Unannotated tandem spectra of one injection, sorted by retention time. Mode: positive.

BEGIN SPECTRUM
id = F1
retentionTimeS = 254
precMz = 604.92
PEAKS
588.123|911
587.155|8145
586.184|10000
585.522|523
569.764|1152
569.196|2223
567.945|528
561.329|1072
560.130|536
559.282|1289
558.140|364
542.040|629
541.181|1364
534.407|512
524.130|538
517.223|416
515.136|592
512.309|362
498.067|468
461.155|410
460.298|384
280.142|364
END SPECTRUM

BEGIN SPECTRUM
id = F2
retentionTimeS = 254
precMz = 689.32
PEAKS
679.691|1696
672.418|1383
671.915|2260
671.033|10000
668.314|595
667.187|729
654.165|915
653.170|3596
646.360|767
645.280|2371
635.209|1021
627.301|947
622.801|1698
620.446|679
616.986|1583
607.140|1010
585.234|664
578.205|942
557.010|1959
459.056|688
439.031|605
416.776|659
END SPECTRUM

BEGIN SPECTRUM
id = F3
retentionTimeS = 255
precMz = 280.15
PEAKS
263.161|1779
262.108|10000
252.140|576
244.081|726
238.081|947
236.188|1985
235.146|424
234.067|1644
222.153|677
220.104|1210
219.057|427
218.044|1019
216.109|516
208.140|395
206.129|637
202.155|349
196.199|1251
194.071|353
180.131|433
178.128|609
156.011|485
138.059|857
END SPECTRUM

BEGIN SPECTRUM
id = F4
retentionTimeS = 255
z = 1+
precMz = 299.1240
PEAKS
282.076|2140
281.091|10000
280.149|2803
271.189|428
267.963|328
267.132|391
263.042|1187
257.100|336
255.132|1097
254.059|675
253.103|1962
252.078|316
241.197|264
240.094|540
239.078|590
238.042|1068
237.184|496
235.088|405
221.137|384
209.230|272
196.099|270
194.036|346
END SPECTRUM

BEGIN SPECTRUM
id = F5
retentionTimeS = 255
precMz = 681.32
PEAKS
665.896|624
664.067|3098
663.166|10000
662.315|1664
649.883|605
646.077|704
645.178|2415
637.034|1858
627.031|537
619.170|654
614.818|679
601.184|891
582.792|451
577.211|838
533.869|504
517.347|512
411.084|450
396.008|844
390.224|723
365.253|576
348.014|934
290.292|669
END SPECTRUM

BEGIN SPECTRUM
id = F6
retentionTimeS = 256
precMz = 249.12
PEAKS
232.046|2718
231.020|10000
230.096|2162
220.987|1327
220.201|565
218.172|415
213.975|380
213.073|324
207.048|583
206.075|619
205.127|1982
204.092|1269
203.021|2649
202.148|427
190.211|536
188.975|932
188.098|395
176.114|356
163.077|357
151.974|358
138.081|756
112.059|521
END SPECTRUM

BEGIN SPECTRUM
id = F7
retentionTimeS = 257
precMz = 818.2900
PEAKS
809.458|1642
801.269|1783
800.221|10000
790.759|1586
789.406|986
783.039|2942
781.649|1364
773.983|2996
754.053|1245
746.105|2274
728.987|1058
702.387|1487
569.219|1147
524.067|1672
477.947|1246
469.084|1819
464.368|1560
458.304|1044
446.141|1011
418.200|1417
402.012|1216
362.020|1186
END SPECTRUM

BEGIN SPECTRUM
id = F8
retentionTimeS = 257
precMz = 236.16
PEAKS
227.173|487
221.119|448
219.114|1464
218.110|10000
208.221|1546
204.210|328
194.050|832
192.085|1543
191.139|465
190.073|1613
179.964|263
178.123|864
177.014|380
176.032|660
167.091|216
164.136|670
162.135|387
161.108|220
152.062|351
149.978|266
148.075|212
136.867|229
END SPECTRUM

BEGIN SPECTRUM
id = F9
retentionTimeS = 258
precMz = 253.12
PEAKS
244.047|453
235.974|1190
235.077|10000
234.043|1844
225.034|504
217.220|274
210.935|218
209.081|676
208.234|392
207.039|3101
206.179|323
194.054|351
193.091|565
192.138|316
191.015|357
178.145|276
166.039|4087
164.212|201
END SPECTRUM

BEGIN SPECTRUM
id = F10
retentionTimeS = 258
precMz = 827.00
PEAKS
809.106|10000
808.141|6709
795.735|1495
795.003|1434
790.511|1210
783.105|1044
782.002|1881
773.938|1013
772.087|844
763.994|677
724.001|792
722.318|696
719.099|617
639.999|834
627.751|1105
614.387|840
591.911|1179
570.409|654
490.794|901
482.264|1459
469.950|1149
408.112|660
END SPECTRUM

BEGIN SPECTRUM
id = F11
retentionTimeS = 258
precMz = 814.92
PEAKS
798.320|823
796.993|5615
796.068|10000
795.138|979
779.082|3389
771.208|1405
770.384|2336
769.601|1058
768.272|968
753.404|2379
752.088|856
739.206|1057
736.504|937
735.247|707
727.345|927
708.340|1090
682.223|665
508.220|975
499.178|640
376.064|632
318.252|1163
317.213|643
END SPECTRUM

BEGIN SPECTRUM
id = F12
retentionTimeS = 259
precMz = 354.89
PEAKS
338.009|1346
337.081|10000
336.097|5884
327.104|287
320.036|328
319.136|1313
318.074|751
311.111|779
310.181|1113
309.158|1632
308.144|829
295.015|442
294.149|685
293.125|449
292.094|403
291.178|402
290.059|243
281.052|259
280.187|345
265.087|222
249.144|207
END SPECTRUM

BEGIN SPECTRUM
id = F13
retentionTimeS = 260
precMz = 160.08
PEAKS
142.934|790
142.001|8433
131.871|760
131.057|384
127.983|318
118.025|1677
115.083|220
113.957|640
101.939|215
99.964|10000
98.080|936
END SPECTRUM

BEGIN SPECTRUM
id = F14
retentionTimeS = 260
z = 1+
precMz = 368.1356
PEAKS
351.084|3337
350.084|10000
349.124|2386
340.061|305
333.132|509
332.045|1470
325.145|419
324.124|1179
323.124|692
322.063|1339
321.079|460
308.110|606
307.086|373
306.197|831
305.067|374
304.107|458
297.073|203
294.215|265
287.181|231
281.963|204
END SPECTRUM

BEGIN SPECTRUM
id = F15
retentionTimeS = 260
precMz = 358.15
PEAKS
358.151|332
341.070|3242
340.060|10000
339.155|663
330.225|469
323.009|932
322.055|1338
315.093|404
314.111|1085
313.041|530
312.083|1312
305.006|316
300.164|292
299.237|201
298.167|468
296.135|522
294.765|234
293.954|571
268.054|276
214.099|207
END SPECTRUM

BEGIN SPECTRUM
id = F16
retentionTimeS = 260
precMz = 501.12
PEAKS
484.132|2803
483.143|10000
482.281|2283
473.042|407
471.203|415
465.948|743
465.068|2173
463.986|394
458.877|453
457.245|2693
456.076|514
455.177|1587
442.075|310
441.208|610
440.113|310
439.090|520
438.198|567
437.161|354
420.274|403
403.166|365
385.260|399
344.858|343
END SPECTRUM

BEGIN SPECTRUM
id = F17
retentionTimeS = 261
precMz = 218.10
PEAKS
209.211|478
203.050|441
201.029|1356
200.036|10000
199.127|509
190.136|1447
189.042|640
186.089|2546
182.052|550
176.834|431
176.010|966
174.993|398
174.103|775
172.873|515
172.127|3474
167.910|4041
159.162|399
158.122|1031
156.147|386
141.065|447
138.048|474
125.912|941
END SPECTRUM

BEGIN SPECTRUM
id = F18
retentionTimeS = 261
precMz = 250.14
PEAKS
233.010|1353
232.026|10000
231.053|941
222.093|925
221.184|269
220.142|254
219.096|212
217.910|358
214.127|333
208.050|516
206.034|1436
205.141|524
204.167|1575
201.182|206
191.062|379
190.015|1273
188.135|393
176.061|565
163.959|226
161.851|273
159.984|230
150.059|236
END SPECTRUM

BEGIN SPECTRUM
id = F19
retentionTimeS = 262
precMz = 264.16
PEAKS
247.008|1550
246.046|10000
236.148|720
234.133|357
232.172|443
228.073|974
222.138|263
221.059|289
220.149|2634
219.073|339
218.131|2460
206.185|547
204.992|269
204.117|1328
202.192|432
200.034|345
192.037|324
190.035|615
188.026|506
179.923|262
178.057|256
150.035|903
END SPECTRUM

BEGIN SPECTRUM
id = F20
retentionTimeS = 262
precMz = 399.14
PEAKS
390.384|673
383.425|302
382.060|1707
381.042|10000
380.226|562
377.244|352
368.940|310
367.087|257
364.115|332
363.028|1411
355.191|891
354.105|495
352.991|996
345.174|284
339.048|374
338.235|442
337.156|582
336.229|233
335.073|235
321.138|251
309.893|278
302.206|232
END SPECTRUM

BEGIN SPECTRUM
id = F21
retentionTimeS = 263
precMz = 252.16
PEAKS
235.112|1335
234.118|10000
233.064|787
224.064|401
220.086|289
216.057|907
209.189|397
207.978|1170
207.089|514
206.078|1360
194.002|446
192.981|381
191.977|517
190.912|278
190.168|359
188.042|297
181.965|340
180.147|259
178.105|638
164.116|284
151.989|311
147.030|497
END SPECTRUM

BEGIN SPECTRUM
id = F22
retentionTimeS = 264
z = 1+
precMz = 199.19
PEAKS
190.050|662
182.032|1610
180.994|10000
171.012|1643
167.093|1851
162.978|1700
157.892|3237
157.070|636
154.045|581
153.105|2527
140.032|546
139.011|1157
130.954|545
128.011|498
114.088|430
111.036|464
97.915|754
97.028|1218
84.001|508
83.001|460
80.970|712
70.068|455
END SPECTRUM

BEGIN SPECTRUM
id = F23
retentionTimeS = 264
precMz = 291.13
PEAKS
274.089|3696
273.038|10000
272.049|2529
263.063|1350
262.185|535
255.980|494
255.114|1440
249.069|731
248.101|906
247.055|3054
246.127|1907
245.037|7412
244.148|729
232.198|952
231.064|746
230.146|953
229.151|1008
227.111|825
220.117|463
219.208|550
216.931|850
192.057|444
END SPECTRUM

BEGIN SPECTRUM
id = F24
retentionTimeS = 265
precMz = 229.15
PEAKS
212.059|1809
211.115|10000
210.129|455
201.175|553
197.853|581
194.154|581
193.231|692
186.936|474
186.024|360
185.086|637
184.126|379
183.021|619
173.173|288
171.115|306
169.018|410
159.096|351
146.939|872
128.959|667
115.952|7715
113.031|315
112.068|389
86.064|458
END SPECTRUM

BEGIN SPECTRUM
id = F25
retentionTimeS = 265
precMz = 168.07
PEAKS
168.074|3425
151.067|1527
149.939|6401
140.937|290
140.042|1098
138.012|965
136.987|318
136.010|481
126.975|369
125.978|10000
125.007|309
123.927|648
122.897|251
122.065|779
121.014|285
112.089|1010
109.037|378
108.005|282
97.981|435
END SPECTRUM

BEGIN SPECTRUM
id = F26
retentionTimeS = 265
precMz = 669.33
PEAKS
657.618|832
652.074|4897
651.000|10000
650.345|502
634.180|1003
633.606|812
633.087|2491
626.171|442
625.206|3093
616.116|489
607.317|1047
589.016|522
587.950|562
573.791|439
568.184|613
566.281|545
483.177|536
476.743|710
456.171|492
422.127|783
359.012|455
301.157|627
END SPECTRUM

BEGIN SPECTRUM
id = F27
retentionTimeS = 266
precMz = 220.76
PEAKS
205.046|477
204.068|771
202.972|10000
202.031|6877
192.955|1275
192.117|1739
190.900|710
184.904|404
179.054|979
178.027|1467
177.034|1681
176.135|1426
175.000|2846
174.132|2174
165.136|462
163.033|512
162.135|1119
160.081|414
151.062|376
147.995|555
137.040|543
135.905|876
END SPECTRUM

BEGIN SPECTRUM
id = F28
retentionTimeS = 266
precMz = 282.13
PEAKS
282.128|2269
265.078|1266
264.110|10000
263.248|1704
254.126|449
246.000|1093
240.112|723
238.092|937
237.048|756
236.104|6772
224.154|1838
223.045|431
222.099|2810
220.163|552
218.223|783
210.195|388
208.057|467
206.246|560
204.198|392
194.147|715
191.031|521
149.008|397
END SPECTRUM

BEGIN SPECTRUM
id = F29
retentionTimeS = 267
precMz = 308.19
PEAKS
291.060|4646
290.160|10000
289.208|1047
280.108|696
273.018|561
272.032|629
266.097|328
265.177|540
264.107|1125
263.122|809
262.090|1147
250.181|365
249.069|486
248.182|1071
247.025|461
246.211|509
245.063|446
244.034|356
236.117|323
235.128|313
222.078|386
208.076|318
END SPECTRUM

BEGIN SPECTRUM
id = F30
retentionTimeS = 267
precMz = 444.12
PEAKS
435.132|228
428.269|250
427.117|3958
426.062|10000
425.197|3433
409.048|1667
408.113|2323
407.055|550
400.967|347
400.038|840
399.192|1124
398.163|979
390.968|233
384.172|424
383.255|588
381.989|609
380.944|245
363.009|483
362.184|321
360.304|242
344.066|230
324.186|265
END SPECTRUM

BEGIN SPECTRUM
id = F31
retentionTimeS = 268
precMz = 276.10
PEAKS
276.104|5913
259.106|2002
258.076|10000
257.082|640
248.057|1359
240.934|334
240.091|759
233.966|721
232.037|1747
231.071|721
230.092|1718
220.081|318
217.112|461
216.104|930
214.160|815
204.179|271
202.094|686
192.137|285
190.017|337
184.055|276
178.118|280
160.005|415
END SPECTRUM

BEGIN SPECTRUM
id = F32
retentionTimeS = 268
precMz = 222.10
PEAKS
207.044|547
205.048|1055
204.086|10000
203.069|1619
194.171|1287
192.036|520
190.033|444
179.971|1296
179.117|571
178.058|1223
176.993|660
176.107|1746
166.155|536
164.083|911
162.185|776
148.986|491
148.021|4983
146.887|393
135.917|445
130.013|1246
116.152|485
88.016|754
END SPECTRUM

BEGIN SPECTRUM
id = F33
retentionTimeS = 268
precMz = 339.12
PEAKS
330.194|425
322.006|1969
321.123|10000
320.196|1465
310.976|231
307.103|263
304.044|240
303.096|1126
302.143|223
295.155|1002
294.118|909
293.104|1285
280.170|243
279.108|573
278.126|428
277.075|570
275.168|273
260.273|228
END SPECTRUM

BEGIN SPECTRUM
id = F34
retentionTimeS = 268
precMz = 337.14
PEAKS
320.108|1901
319.072|10000
309.121|367
302.211|279
301.082|831
293.140|1086
292.119|456
291.116|904
278.205|273
277.113|579
276.257|286
275.141|633
273.063|214
264.282|240
249.186|242
END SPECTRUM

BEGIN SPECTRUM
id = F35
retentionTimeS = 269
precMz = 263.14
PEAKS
263.138|3850
254.166|707
246.031|2998
245.085|10000
244.197|988
235.169|1328
227.157|642
221.145|732
220.139|891
219.079|1709
218.093|1543
217.043|2184
206.984|356
205.114|403
204.179|498
203.083|922
201.114|629
191.037|490
190.233|624
174.986|395
174.206|544
173.158|377
END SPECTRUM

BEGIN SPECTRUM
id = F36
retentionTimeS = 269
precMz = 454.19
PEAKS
444.480|254
437.111|3955
436.042|10000
435.233|2214
418.989|1169
418.128|1315
410.128|1851
409.156|835
408.244|1226
401.017|526
394.207|533
393.250|481
392.137|675
391.209|548
390.094|532
389.298|265
382.145|275
376.303|226
374.186|503
366.160|446
364.174|322
319.841|249
END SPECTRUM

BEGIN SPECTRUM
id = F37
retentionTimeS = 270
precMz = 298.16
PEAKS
281.002|1637
280.170|10000
279.125|869
270.098|560
263.021|205
262.093|1049
256.181|252
254.204|443
253.038|424
252.103|888
242.111|263
240.044|2231
238.140|439
237.101|411
236.185|350
234.087|416
222.056|388
214.204|313
186.061|830
170.039|250
168.004|251
132.149|321
END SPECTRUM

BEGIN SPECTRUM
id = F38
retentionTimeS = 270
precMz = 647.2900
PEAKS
638.145|538
630.120|2190
629.154|10000
628.543|699
612.129|751
611.560|348
610.932|1158
603.998|882
603.120|1057
601.070|1287
599.291|435
593.145|1186
585.244|1167
567.224|486
560.310|671
558.322|334
557.155|525
546.542|315
544.416|310
543.261|296
443.057|377
342.182|568
END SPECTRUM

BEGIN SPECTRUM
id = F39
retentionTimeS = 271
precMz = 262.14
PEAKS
247.040|592
245.019|2842
244.107|10000
234.180|670
233.082|354
230.248|591
227.059|343
226.077|700
220.055|1260
219.146|427
218.155|1857
217.126|356
216.104|2629
206.090|446
203.032|347
202.150|1304
200.911|350
199.934|544
190.100|351
176.079|389
174.180|383
164.173|533
END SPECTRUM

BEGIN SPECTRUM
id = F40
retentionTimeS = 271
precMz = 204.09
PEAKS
195.178|330
189.045|439
186.992|739
186.030|10000
176.124|963
168.029|1606
162.102|1179
161.032|222
159.949|7188
158.965|316
158.087|536
147.095|310
143.971|696
139.846|214
138.128|585
133.122|255
132.008|309
131.029|344
125.989|2981
END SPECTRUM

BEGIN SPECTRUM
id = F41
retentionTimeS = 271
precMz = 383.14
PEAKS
373.752|224
366.136|1416
365.107|10000
347.118|1410
340.181|378
339.183|898
337.870|264
337.056|1399
325.214|204
324.199|200
323.087|372
321.087|662
320.074|205
319.059|328
311.189|249
END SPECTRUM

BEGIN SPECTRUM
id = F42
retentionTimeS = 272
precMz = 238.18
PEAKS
221.051|795
220.112|10000
210.087|371
202.209|253
196.061|249
194.087|693
193.107|384
191.993|1426
180.046|243
178.920|243
178.010|376
175.915|223
152.080|250
138.123|244
END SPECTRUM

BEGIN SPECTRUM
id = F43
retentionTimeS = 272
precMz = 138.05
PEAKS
120.962|6591
120.034|8808
111.031|4727
109.955|7791
108.967|393
108.036|425
104.015|827
101.939|1725
96.985|3129
95.954|10000
95.046|1668
81.968|1142
80.952|321
70.954|359
68.979|523
END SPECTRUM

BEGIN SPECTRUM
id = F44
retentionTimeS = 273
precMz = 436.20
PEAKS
426.904|239
419.088|3970
418.119|10000
417.172|695
409.177|720
408.219|2120
400.983|1248
400.013|782
393.036|316
392.188|1333
391.088|806
390.013|521
382.976|348
376.113|249
375.191|320
374.181|443
365.134|481
364.151|1517
336.249|227
334.226|399
223.243|475
222.065|6328
END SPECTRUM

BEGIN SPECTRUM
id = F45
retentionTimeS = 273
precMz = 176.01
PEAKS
161.130|640
159.070|1833
157.937|10000
157.048|245
155.045|279
147.968|2189
146.927|218
144.016|493
140.114|428
135.072|251
134.007|385
133.101|534
131.896|304
131.110|1062
129.980|3201
120.029|396
108.937|251
98.097|443
96.980|220
71.898|273
END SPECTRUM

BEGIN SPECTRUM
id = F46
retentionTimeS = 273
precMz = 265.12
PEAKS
256.057|280
248.013|1412
247.041|10000
246.190|237
237.079|553
233.128|285
229.085|400
223.059|270
221.088|1466
219.894|290
219.109|1114
205.140|599
203.152|406
191.883|264
END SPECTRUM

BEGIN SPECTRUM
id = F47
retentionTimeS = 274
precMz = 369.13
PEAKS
352.139|1874
351.118|10000
350.163|1744
341.105|284
337.211|300
334.098|260
333.051|1630
332.224|299
326.156|372
325.117|959
324.056|589
323.039|881
322.090|333
315.074|215
310.205|215
309.090|443
307.114|532
306.097|239
305.144|414
281.187|239
277.178|268
268.202|246
END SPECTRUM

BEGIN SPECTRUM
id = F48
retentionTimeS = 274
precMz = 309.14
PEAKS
292.038|2336
291.044|10000
290.196|3687
281.144|502
279.127|256
273.143|609
265.197|1287
264.112|981
263.072|825
262.146|697
250.051|323
249.087|597
247.967|634
246.998|607
246.098|430
244.929|362
235.167|324
234.169|342
222.090|346
220.061|352
208.150|279
196.189|337
END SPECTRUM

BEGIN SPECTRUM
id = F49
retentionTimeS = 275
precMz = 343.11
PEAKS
334.150|273
326.056|2438
325.097|10000
324.186|2140
315.217|361
314.089|209
311.207|216
307.004|1070
306.215|399
300.076|220
299.099|770
298.049|677
297.064|1188
282.158|305
281.090|459
279.145|219
268.175|207
257.208|234
256.138|216
254.132|289
253.019|209
226.024|208
END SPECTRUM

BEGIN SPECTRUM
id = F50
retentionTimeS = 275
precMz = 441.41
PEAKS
432.321|288
425.094|229
424.005|4163
423.050|10000
406.198|439
405.009|1506
398.106|486
397.159|850
396.153|615
395.168|1021
381.221|306
380.105|222
379.184|531
378.159|348
377.109|564
365.217|267
361.181|210
END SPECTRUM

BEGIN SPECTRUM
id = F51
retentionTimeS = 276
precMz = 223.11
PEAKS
223.109|2642
209.129|555
207.976|265
207.092|507
205.994|1274
205.074|7456
204.124|1580
195.037|803
194.160|257
180.945|651
180.087|417
178.953|754
178.016|342
177.005|10000
175.911|309
166.047|4929
164.053|494
163.055|806
148.920|255
148.027|613
136.141|222
END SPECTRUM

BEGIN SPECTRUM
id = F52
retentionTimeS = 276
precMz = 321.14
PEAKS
304.032|1621
303.159|10000
293.070|812
291.094|298
289.048|329
285.107|657
279.087|461
278.166|400
277.065|1750
276.104|770
275.094|1279
262.116|462
261.162|593
260.071|389
259.183|776
257.129|638
249.060|303
246.963|389
209.068|428
207.057|601
206.047|260
165.024|353
END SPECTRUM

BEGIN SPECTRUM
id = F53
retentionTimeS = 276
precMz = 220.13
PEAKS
203.147|1527
202.049|10000
192.178|943
190.970|273
190.143|244
184.059|262
178.141|1066
176.981|565
176.047|1462
175.095|481
174.046|4299
164.049|647
162.177|311
160.056|579
151.084|268
138.128|302
132.145|235
124.050|1131
108.116|246
95.999|200
84.001|204
END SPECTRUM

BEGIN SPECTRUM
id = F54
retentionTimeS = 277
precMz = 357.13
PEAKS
340.016|3022
339.117|10000
338.198|2279
321.937|296
320.998|1498
319.982|382
314.123|607
313.166|719
312.055|1116
311.124|1080
310.130|1683
302.976|255
298.137|410
297.162|332
296.173|309
295.090|558
294.250|268
293.153|482
283.238|364
282.176|938
235.163|623
156.140|278
END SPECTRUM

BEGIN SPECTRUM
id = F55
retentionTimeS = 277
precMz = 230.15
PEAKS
213.107|501
212.083|4561
202.048|734
199.214|204
194.184|257
188.023|346
186.075|312
184.972|213
184.135|634
182.776|204
169.904|798
156.091|306
125.932|10000
117.079|329
116.002|453
97.909|1252
END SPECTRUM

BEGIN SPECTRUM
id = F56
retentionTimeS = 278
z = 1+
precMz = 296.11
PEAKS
279.036|1478
278.110|8193
277.156|3303
268.259|529
264.054|348
261.080|321
260.118|699
259.140|336
253.974|365
252.098|1127
251.064|695
250.095|6567
249.104|700
238.177|255
236.093|957
235.121|287
234.221|808
233.092|604
232.066|10000
222.162|426
210.077|287
207.133|235
END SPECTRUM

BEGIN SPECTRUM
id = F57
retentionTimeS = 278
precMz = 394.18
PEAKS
377.074|3086
376.090|10000
366.252|331
362.139|339
359.024|1021
358.047|984
351.092|240
350.122|1824
348.122|1490
336.179|206
335.098|263
334.228|244
333.014|319
332.249|657
331.051|252
330.017|250
322.244|223
319.047|641
317.332|221
314.233|242
291.149|233
262.192|202
END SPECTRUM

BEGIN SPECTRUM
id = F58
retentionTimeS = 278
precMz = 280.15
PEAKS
263.033|1915
262.013|10000
252.153|496
244.151|668
238.032|704
236.998|282
236.060|1532
235.059|941
234.017|2156
222.185|593
220.191|433
218.178|839
216.147|744
212.163|681
206.185|436
204.087|278
196.134|307
194.175|347
192.134|533
180.039|300
178.181|387
176.102|276
END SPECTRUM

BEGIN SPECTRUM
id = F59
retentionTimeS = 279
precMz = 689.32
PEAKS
679.821|1849
672.207|6182
671.410|6401
670.906|10000
670.225|3245
659.838|1349
659.104|1919
654.057|2332
653.070|1761
647.416|1216
645.104|3660
644.316|1089
642.159|1487
622.897|1003
615.320|1101
592.347|884
583.461|939
504.429|891
470.524|1080
462.975|1129
446.902|980
398.446|991
END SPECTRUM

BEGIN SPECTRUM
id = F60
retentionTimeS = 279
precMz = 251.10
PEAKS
234.129|1603
233.091|10000
232.104|3518
223.020|864
215.050|876
213.790|257
208.059|262
207.025|1188
206.060|636
205.152|1146
204.024|315
192.172|460
191.211|422
190.075|671
189.127|465
173.113|283
171.142|5015
163.078|215
162.118|264
152.055|225
146.046|266
85.937|421
END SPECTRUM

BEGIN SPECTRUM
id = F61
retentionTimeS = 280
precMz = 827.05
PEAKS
809.999|5454
809.207|10000
808.254|4453
791.295|621
783.051|2480
782.245|751
773.226|1080
765.202|619
764.282|2556
755.699|765
736.215|971
708.175|1188
679.301|950
650.821|763
639.091|1014
590.242|1323
569.100|1102
504.157|853
449.183|1519
422.944|598
370.199|703
357.137|1014
END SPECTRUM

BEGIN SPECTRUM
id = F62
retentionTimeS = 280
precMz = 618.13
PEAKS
609.294|433
608.791|767
601.003|3301
600.116|10000
599.163|2791
596.355|578
582.942|2119
582.123|2467
574.360|887
573.228|2073
572.165|370
564.789|384
557.133|451
556.285|288
555.249|421
546.857|513
524.056|318
520.033|478
510.855|408
503.369|327
501.095|536
464.481|287
END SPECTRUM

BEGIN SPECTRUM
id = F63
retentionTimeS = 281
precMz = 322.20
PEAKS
313.342|257
304.996|1884
304.144|10000
294.181|1517
292.263|362
286.087|740
279.173|303
278.187|1121
277.092|420
276.150|1602
262.165|547
261.071|383
260.210|512
222.019|264
208.038|1609
192.125|5903
191.164|365
176.012|320
140.093|288
136.065|520
122.992|1271
122.053|847
END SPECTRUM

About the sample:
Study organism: Coral reef sea water
Mass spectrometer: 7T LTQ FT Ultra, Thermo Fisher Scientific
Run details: treatment: off reef seawater; setting: near-shore hard bottom reef; method: reverse phase LC, positive ESI, FT-ICR; material: seawater dissolved organic matter extract
Data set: MetaboLights MTBLS281 - GNPS Sponge exhalent seawater contains a unique chemical profile of dissolved organic matter
Repository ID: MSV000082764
